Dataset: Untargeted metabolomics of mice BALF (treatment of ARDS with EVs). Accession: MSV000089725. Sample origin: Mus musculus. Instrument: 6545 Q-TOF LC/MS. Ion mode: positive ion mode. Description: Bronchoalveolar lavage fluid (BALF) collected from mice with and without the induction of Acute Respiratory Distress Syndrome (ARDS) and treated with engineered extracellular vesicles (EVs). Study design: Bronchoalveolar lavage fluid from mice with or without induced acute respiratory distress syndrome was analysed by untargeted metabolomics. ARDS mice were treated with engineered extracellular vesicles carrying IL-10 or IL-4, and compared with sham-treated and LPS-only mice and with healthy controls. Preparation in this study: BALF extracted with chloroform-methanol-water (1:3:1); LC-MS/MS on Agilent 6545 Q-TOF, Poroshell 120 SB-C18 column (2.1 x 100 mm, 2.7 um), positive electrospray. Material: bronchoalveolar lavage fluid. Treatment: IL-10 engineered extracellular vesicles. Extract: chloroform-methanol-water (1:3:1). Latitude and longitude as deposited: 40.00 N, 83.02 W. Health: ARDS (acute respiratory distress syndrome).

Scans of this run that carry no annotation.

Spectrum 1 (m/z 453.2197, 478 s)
453.2231  1000
421.2067  244
405.1749  104
317.1586  74
243.1206  54
435.2254  46
389.1765  37
409.1754  36
363.1653  32
287.1472  30
361.1478  30
233.0698  29
305.1606  29
186.0869  27
155.0666  27
156.0757  26
170.0877  25
184.1076  23
201.0750  23
377.1820  22
409.1965  20
185.0768  18
315.1408  16
230.1091  16
299.1446  14
95.0447  14
199.0522  14
416.9884  13
435.1826  12
200.1045  12
214.0761  10
170.0511  10
321.1272  10
361.8653  9
214.1188  9
141.0487  9

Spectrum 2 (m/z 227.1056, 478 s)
227.1040  1000
205.0929  692
183.0789  491
84.9579  442
145.0176  416
161.0632  268
189.0421  249
194.9355  151
215.0604  135
90.9787  109
152.0557  98
187.0226  93
180.9836  45
87.0415  27
194.9984  24
205.1889  19
205.1728  11
188.7889  11
91.0050  8
161.1269  8
85.0073  7

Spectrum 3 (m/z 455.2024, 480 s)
437.1775  1000
233.0719  895
189.0432  465
145.0165  409
361.1511  196
365.1484  186
277.0980  166
275.0337  156
391.1740  145
395.1638  136
289.1328  118
409.1746  114
139.0345  95
321.1239  91
230.0733  88
245.1006  80
275.0746  77
307.1617  75
393.1439  73
214.0827  72
435.0404  71
199.0581  69
61.0265  68
173.0383  63
303.1437  62
346.1534  61
362.1568  60
437.2336  58
421.2037  55
231.0527  53
407.1820  52
319.1337  50
325.1160  50
320.1447  46
215.0698  46
436.6510  42

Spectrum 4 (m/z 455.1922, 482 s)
437.1840  1000
233.0726  860
189.0447  656
361.1465  349
277.0963  259
409.1742  242
347.1339  196
96.0185  181
158.0361  159
200.0588  150
319.1359  137
172.0514  132
321.1276  115
142.0372  110
393.1669  106
145.0173  87
82.9892  85
407.1831  71
317.1201  69
313.0427  69
323.1349  67
169.9187  60
287.1034  58
365.1492  57
291.1336  56
366.7050  56
177.1108  55
245.1010  52
391.1724  52
303.1150  51
183.0631  50
213.1100  48
273.1056  46
373.8426  46
333.1303  44
289.1030  44

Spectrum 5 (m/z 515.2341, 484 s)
287.1463  1000
497.2295  972
200.1028  956
230.1128  609
361.1833  607
349.1825  495
55.0553  469
244.1245  463
379.1908  462
199.0943  445
271.1516  445
287.1702  443
515.2310  435
213.1086  433
186.0833  393
341.1599  377
377.1747  358
228.1297  358
171.0642  351
301.1636  338
442.2105  329
215.0874  323
184.1075  321
111.0440  317
214.1188  309
479.2072  298
482.8214  286
96.0530  239
82.9416  228
157.0989  227
400.8061  221
257.1346  215
317.1590  214
391.2021  197
451.2146  185
155.0684  173

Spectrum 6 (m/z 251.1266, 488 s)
193.0837  1000
251.1251  978
84.9599  529
200.9676  314
109.0648  243
172.9338  235
142.9819  168
201.0064  159
140.9270  141
200.9194  135
232.9489  123
219.0938  120
140.9852  101
184.9229  98
214.9434  95
196.9004  89
175.9972  79
205.1162  68
168.9866  64
184.1527  34
85.0009  23
193.1346  22
186.2095  14

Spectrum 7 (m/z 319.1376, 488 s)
317.1251  1000
319.1361  929
287.1457  695
268.9188  547
198.9740  275
272.8812  269
289.1272  264
257.0068  215
301.2157  202
110.0587  190
286.9203  165
181.0212  157
195.0963  143
254.8950  138
214.9185  129
84.9615  126
302.2372  123
209.1607  113
226.0382  105
254.9261  98
269.0052  90
261.1044  86
94.9857  80
300.8917  78
251.9080  71
231.1025  54
233.0709  51
192.0379  50
129.0802  48
59.0509  46
214.9346  45
261.0709  39
136.9189  34
273.1217  30
191.9050  28
124.1565  28

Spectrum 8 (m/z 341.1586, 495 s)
341.1581  1000
253.1428  789
197.0818  764
59.0489  341
218.9741  319
323.0478  296
272.9891  277
103.0745  273
235.1324  272
103.0408  260
139.0369  236
277.8693  228
89.0594  214
185.0914  211
273.0644  208
173.0267  182
224.9511  147
181.0829  146
228.9618  140
123.0399  128
286.8702  126
207.0689  126
97.0613  125
238.9649  118
248.9796  98
97.0255  90
209.0741  85
309.2112  82
280.0860  81
156.0444  78
199.0577  74
195.0372  69
166.9659  63
291.1104  59
230.9426  56
103.0933  55

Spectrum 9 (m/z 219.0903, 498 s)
152.0603  1000
196.0881  995
130.0489  490
145.0180  396
175.0614  324
153.0518  311
174.0742  298
100.9912  279
183.0774  196
71.0482  195
95.0271  186
175.0802  175
120.9934  150
189.0442  126
73.0279  113
56.9626  104
140.9888  98
149.9507  98
131.0017  89
187.0032  86
154.9566  81
128.9823  76
174.8916  64
82.9798  61
173.0114  53
84.9595  49
183.0083  48
142.9795  41
92.9848  38
196.1397  38
152.9947  37
155.0388  37
98.9763  35
211.9039  32
145.9890  30
146.0180  28

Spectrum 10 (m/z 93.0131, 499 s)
93.0125  1000
75.0034  128
90.9970  12

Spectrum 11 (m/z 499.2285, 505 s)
481.2066  1000
233.0729  525
277.0971  447
321.1264  176
145.0166  151
189.0465  132
377.1767  87
289.1024  84
186.0829  80
345.1501  77
333.1579  76
363.1682  75
413.1754  69
480.2501  68
451.2130  68
435.2002  67
259.0796  67
335.1622  65
289.1519  61
391.1870  55
390.1616  55
271.1163  53
289.1266  49
279.1183  49
287.1116  47
129.0090  47
107.0876  46
375.8428  45
275.0740  44
287.1456  44
426.1851  44
365.0116  42
243.1248  42
391.1577  39
200.1050  38
221.0122  38

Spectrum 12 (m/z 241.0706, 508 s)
135.0303  1000
83.0109  951
144.0755  942
188.0985  904
177.0921  764
208.9768  532
159.0603  526
181.0479  519
107.0843  467
150.9697  446
187.0263  381
164.9459  375
142.0725  154
144.1052  130
190.9674  117
150.9255  86
83.0419  55
159.1285  55
188.1731  55
188.1493  43
151.0021  37

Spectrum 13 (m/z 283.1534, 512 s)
283.1540  1000
139.0741  467
84.9611  355
109.0627  203
113.0630  153
133.0836  151
232.9527  143
109.0271  134
214.9442  124
265.8812  120
136.9335  113
255.9396  97
195.8886  94
218.9060  82
188.9187  80
144.9107  78
177.1283  73
51.9416  72
101.0546  70
247.0310  69
137.0931  60
157.0314  57
57.0688  55
225.9907  55
277.0935  51
238.9165  49
226.9050  49
137.0559  47
203.0926  43
121.0987  43
195.1304  41
247.9449  40
161.0942  38
237.0455  38
175.0529  31
113.0850  26

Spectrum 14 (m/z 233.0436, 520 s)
122.0568  1000
73.0299  920
204.9628  693
164.9245  557
58.0268  519
225.0191  415
215.0014  387
196.9740  344
82.1072  277
136.9298  262
167.8862  139
125.0335  107
142.9603  98
230.0726  50

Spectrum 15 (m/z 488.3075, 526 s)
130.0519  1000
81.0686  980
427.2501  958
450.2337  659
177.1101  634
397.6639  617
321.1110  560
384.8417  533
89.0596  491
133.0862  455
101.0585  442
73.0272  428
123.0787  411
365.2194  409
189.0898  400
395.8553  361
197.1194  311
80.9446  299
456.2328  232
183.1068  217
425.2532  173
81.0306  167
402.8530  134
327.2057  113
271.7733  101
248.8462  101
130.0842  91
443.2475  75
177.1466  59
81.1151  48

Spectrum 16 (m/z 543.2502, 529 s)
525.2344  1000
233.0698  236
407.1931  141
277.0969  104
343.6658  90
81.0333  90
403.2406  88
398.4810  87
214.1182  70
314.9313  69
105.0732  69
365.1492  64
409.1805  61
126.0671  59
303.1252  55
338.1847  54
185.1349  53
247.0808  53
497.2276  52
95.0481  51
71.0483  51
155.0666  51
170.0506  50
335.1565  48
85.0288  48
69.0331  47
239.1789  46
125.0593  46
367.1469  45
451.2048  45
455.8642  45
221.0976  45
139.0393  44
287.1220  44
214.0804  44
302.1623  44

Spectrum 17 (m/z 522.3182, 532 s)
522.3148  1000
519.2993  100
517.9551  95
518.6125  68
471.2772  56
517.8318  47
504.2733  26
382.9951  21
471.1998  21
221.1368  17
155.0650  16
504.7590  12
290.2914  11
511.9724  10
489.9105  10
518.0409  9
520.3464  9
518.6793  8
519.4000  8
300.9923  6
507.9066  6
516.5352  5

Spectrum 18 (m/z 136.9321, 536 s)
136.9318  1000
119.0102  198
90.9490  148
120.9485  134
105.0118  94
93.0962  83
92.9654  74
88.9989  73
101.0110  70
106.9690  31
118.9225  30
89.0169  27
120.1167  9
121.0050  7
90.0880  6

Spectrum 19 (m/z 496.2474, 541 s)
496.2540  1000
464.2206  227
463.2168  163
361.1534  119
55.0534  91
413.8257  90
120.0787  89
161.0962  76
442.7284  71
320.1714  65
483.2997  65
149.0977  64
407.2414  63
479.1836  61
395.2074  56
68.0544  45
147.0781  44
288.0836  43
227.1217  43
450.1992  41
460.2422  37
409.1756  36
385.0049  36
81.0939  35
404.3261  34
170.0924  34
177.0919  32
360.1808  30
414.1470  30
458.7270  30
483.2240  28
352.1407  26
153.0505  24
182.0411  22
478.2784  20
400.9026  19

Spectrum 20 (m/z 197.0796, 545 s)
82.9804  1000
84.9600  875
189.0455  739
148.9675  586
179.0541  548
57.0317  423
132.9836  403
179.0906  316
146.9585  304
119.9754  268
136.9298  230
161.0412  228
56.9640  217
83.0140  45
189.1182  28

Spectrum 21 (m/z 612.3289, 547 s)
612.3278  1000
609.7170  87
610.5134  77
609.7936  71
610.3541  65
608.6931  63
609.3152  59
606.8515  59
609.5930  57
591.5441  55
607.7682  55
599.9734  54
609.5114  54
610.3030  54
608.9786  48
606.3055  48
610.7251  40
610.0727  31
563.3192  29
81.0343  28
609.0524  24
589.7946  24
592.9084  18
588.7241  15

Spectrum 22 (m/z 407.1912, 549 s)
377.1794  1000
407.1895  654
405.1727  583
375.2001  115
347.1674  89
382.4569  86
331.1722  73
273.1336  63
183.0761  63
261.0208  52
170.0539  45
287.1032  44
375.1680  38
356.9985  32
233.2248  30
325.0651  29
99.0453  23
377.9046  21
332.9058  18
118.0874  16
377.7087  16
377.8573  13
375.4428  13

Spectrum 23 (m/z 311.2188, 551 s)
311.2179  1000
81.0346  45
278.9561  27
293.9856  24
294.0105  22
278.9765  15
278.8200  14
269.8527  11
308.2647  9
292.3628  7
278.8718  6

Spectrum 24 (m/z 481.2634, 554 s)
481.2625  1000
449.2370  207
377.1777  117
301.1663  65
450.2397  52
183.0970  41
449.1541  40
127.0751  39
212.9467  35
361.1749  34
111.0442  28
479.2139  26
451.2003  25
349.1871  25
281.0893  22
317.1107  22
421.1981  21
468.2972  18
263.0921  18
338.6767  18
323.1505  15
129.0993  15
435.1102  14
195.1148  14
229.1038  12
348.7751  11
274.1341  11
393.0645  10
165.1257  10
362.6919  9
273.1332  9
420.9354  8
287.1492  7
367.7596  7
261.0652  6

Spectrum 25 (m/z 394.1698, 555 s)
243.1216  1000
126.0649  808
155.0690  577
171.0631  498
141.0516  491
98.0323  484
257.1359  476
170.0926  443
125.0532  437
200.1009  384
273.1310  383
123.0794  370
230.1152  366
156.0731  302
186.0878  301
214.1148  286
113.0539  276
199.0975  275
230.1310  255
183.1026  253
229.1067  224
52.9978  199
154.0574  187
303.0784  183
169.0817  182
247.1296  144
323.2140  127
126.0853  125
101.1283  101
215.0944  99
111.0424  97
288.1635  87
127.0378  85
95.0510  76
215.0555  72
376.1849  69

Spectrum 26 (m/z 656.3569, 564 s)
656.3541  1000
653.9716  170
652.7690  133
653.4871  102
654.6637  101
654.5316  81
653.6279  80
652.8864  77
654.2581  77
653.4419  72
635.2894  72
654.4099  71
623.2710  71
651.3265  70
648.1922  70
649.5706  70
630.7444  69
631.8990  68
653.2635  61
654.7577  57
623.1660  54
645.6711  54
567.8330  39
81.0317  38
644.7383  34

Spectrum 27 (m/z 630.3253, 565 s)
630.3292  1000
133.1029  153
83.0503  141
93.0689  129
79.0539  102
97.0637  94
81.0707  91
613.2836  90
125.0617  87
191.1052  87
95.0847  81
81.0330  80
95.0504  74
55.0549  72
141.0901  69
582.2831  69
343.1891  68
309.1823  62
628.6573  61
538.2595  60
271.1482  58
175.1114  57
123.0817  56
267.1478  53
185.1365  52
73.0284  52
99.0456  50
186.1182  49
340.2039  49
512.2810  48
411.2453  47
329.2029  46
71.0479  46
304.6811  46
316.1774  45
297.1833  45

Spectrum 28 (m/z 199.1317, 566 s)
199.1291  1000
84.9605  803
152.8997  478
148.9479  395
120.9528  354
166.9572  338
135.0215  277
105.0312  242
134.9412  217
122.9668  180
137.0320  177
171.9930  175
181.0076  151
180.9734  146
168.9646  84
60.0338  73
167.0452  62
181.0487  54
196.2134  52
143.0462  49
105.0512  42
148.9801  39
120.9942  15
153.1709  15

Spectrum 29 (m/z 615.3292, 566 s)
597.3120  1000
615.3369  596
541.2552  184
95.0831  59
271.1623  43
171.0652  43
577.8242  35
551.3021  35
359.8864  32
93.0700  30
127.0772  29
320.7455  29
480.2415  28
567.4528  27
133.0993  26
333.1585  26
377.7103  26
169.0423  25
173.0907  24
128.0486  24
532.7844  23
211.1149  23
71.0491  22
598.3111  21
221.1164  21
611.6384  21
231.1385  20
507.2891  19
317.1492  19
83.0485  19
183.1219  19
81.0330  19
571.3211  19
588.6465  18
463.2531  18
611.1931  17

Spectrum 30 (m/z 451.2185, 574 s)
451.2164  1000
449.2026  733
421.2024  583
449.2415  125
209.1689  107
273.1282  83
151.0752  76
141.0519  73
303.3586  70
183.1151  69
419.2275  65
256.0792  62
257.1379  60
364.0065  60
183.0640  54
343.0085  45
186.0813  41
386.8889  39
117.1350  38
375.2074  37
389.1886  34
91.0547  32
333.1568  26
443.7451  23
233.0727  17
400.8467  15
172.0725  13
315.1392  12
421.3134  9
421.6934  8
141.0801  8
273.1677  8

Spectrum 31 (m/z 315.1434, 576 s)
315.1425  1000
278.9605  148
55.0525  133
250.9695  86
233.0708  61
271.1627  52
279.1110  48
146.1062  41
264.9432  38
84.9592  33
139.0362  30
217.0578  29
119.0860  28
271.1151  23
73.0266  23
239.0923  21
184.9361  17
235.1659  15
182.0927  13
250.9077  12
236.9305  6
195.9800  6
241.9989  6
218.9408  6

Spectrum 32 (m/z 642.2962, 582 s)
639.7290  1000
640.5663  925
640.7560  796
639.8217  756
633.8497  734
636.1478  699
640.1215  627
637.2836  622
640.2240  621
640.4754  619
640.6314  619
638.5434  601
639.6481  533
640.3603  470
632.6198  442
635.5156  440
637.5089  438
639.5057  420
81.0333  418
635.3443  411
637.6562  410
627.3430  407
597.8201  403
491.1612  399
636.9816  398
638.6497  398
634.6698  397
632.5080  395
611.9188  394
584.1347  393

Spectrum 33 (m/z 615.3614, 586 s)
615.3582  1000
613.4642  169
133.0845  105
610.7545  102
612.9842  80
612.6104  80
613.3553  79
612.6935  77
613.2751  73
613.0570  72
219.1239  69
612.5620  69
610.7229  69
592.5757  68
611.2063  68
550.5598  68
611.4287  68
588.3533  67
491.3896  67
611.5150  67
612.4144  66
611.3167  56
510.2889  54
613.7352  50
603.0237  48
540.8880  45
113.0595  43
606.7957  42

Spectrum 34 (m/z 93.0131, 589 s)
93.0129  1000
75.0015  278
84.9592  77
90.9996  74
61.0267  55
62.9894  40
83.9437  17
75.0428  7

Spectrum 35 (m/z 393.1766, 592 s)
370.1770  1000
233.0699  948
348.1642  490
189.0435  345
326.1508  225
277.0976  216
342.8596  207
348.6687  189
370.6723  184
145.0165  131
127.0888  126
190.0472  117
375.2059  106
234.0737  93
303.1244  81
259.0880  77
338.1704  58
215.0588  53
242.9584  49
322.1563  47
260.0928  40
376.6909  36
240.9077  33
370.2692  23
370.9583  22
126.0743  21
346.8525  19
127.1123  19
371.3872  17

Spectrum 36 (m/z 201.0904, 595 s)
201.0884  1000
168.9589  213
171.1139  161
126.0929  130
183.1040  97
79.0534  73
154.9656  54
73.0280  54
117.0535  53
163.8677  32
171.1385  29

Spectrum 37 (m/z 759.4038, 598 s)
759.4036  1000
756.1628  169
755.8062  161
757.2310  155
757.6601  149
756.2947  136
757.8903  107
756.0144  102
756.9879  100
757.3299  98
757.7577  94
757.8523  90
755.9612  87
755.2977  83
753.3494  82
655.2222  82
749.5261  80
756.9166  80
707.4662  78
748.1437  78
708.5540  76
755.0483  74
744.4982  73
757.5701  70
750.7966  63

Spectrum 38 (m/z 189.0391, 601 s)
84.9581  1000
98.9735  601
91.0522  576
115.0230  245
174.1162  202
84.9783  179
185.1066  175
85.0073  169
156.9616  135
186.0530  135

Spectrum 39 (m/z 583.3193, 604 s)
580.5838  1000
581.4735  965
572.0646  709
581.6221  706
577.9773  666
424.6784  659
580.1831  651
580.4136  641
581.3386  628
574.1954  625
574.8828  621
558.5156  619
576.4456  618
580.9333  617
581.7874  612
578.4827  610
579.7355  609
571.9473  606
580.0452  586
81.0337  474
579.8358  420
253.1407  407
476.7935  400
251.1433  343
578.3647  310
577.2780  294

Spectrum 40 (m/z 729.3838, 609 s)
729.3823  1000
726.4272  97
727.6567  96
727.5948  87
727.7015  78
723.5104  62
726.7929  58
726.5081  58
727.8382  53
724.5494  53
725.3264  51
725.4579  51
725.8500  48
725.6776  47
723.0352  47
726.7177  47
717.9030  46
727.4731  46
698.7504  46
691.8867  46
689.4648  46
723.4516  45
724.2170  45
